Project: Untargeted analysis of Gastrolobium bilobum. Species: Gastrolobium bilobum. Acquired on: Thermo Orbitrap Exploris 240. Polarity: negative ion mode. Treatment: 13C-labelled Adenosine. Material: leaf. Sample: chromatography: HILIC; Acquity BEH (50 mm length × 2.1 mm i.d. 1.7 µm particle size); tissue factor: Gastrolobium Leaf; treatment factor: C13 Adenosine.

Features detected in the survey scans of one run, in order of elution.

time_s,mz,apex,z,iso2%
24,213.883,2.1e5,-,-
24,261.893,1.3e5,-,-
24,299.866,1.2e5,-,-
24,199.805,1.2e5,-,-
24,366.857,1.1e5,-,-
24,196.853,7.5e4,-,-
24,163.040,6.7e4,-,-
24,224.909,5.5e5,-,-
24,212.885,4.2e5,-,-
24,186.898,3.1e5,-,-
24,168.887,2.0e5,-,-
24,222.830,2.0e5,-,-
24,292.896,1.5e5,-,-
24,188.895,9.5e4,-,-
24,383.848,8.7e4,-,-
24,301.863,5.4e4,-,-
24,228.904,5.0e4,-,-
24,226.909,2.1e5,-,-
24,224.827,2.0e5,-,-
24,382.162,1.4e5,-,-
24,284.838,1.1e5,-,-
24,316.909,7.4e4,-,-
25,282.841,1.4e5,-,-
25,341.009,9.2e4,-,-
25,249.153,8.5e4,-,-
25,231.037,1.8e5,-,-
25,237.886,1.4e5,-,-
25,227.061,1.2e5,-,-
25,290.908,9.1e4,-,-
25,392.967,7.7e4,-,-
25,163.897,7.3e4,-,-
25,315.109,6.7e4,-,-
25,76.020,6.1e4,-,-
25,168.041,1.5e5,-,-
25,316.921,1.4e5,-,-
25,232.859,9.7e4,-,-
25,231.883,9.6e4,-,-
25,352.992,7.7e4,-,-
25,184.033,7.1e4,-,-
25,419.986,3.4e5,-,-
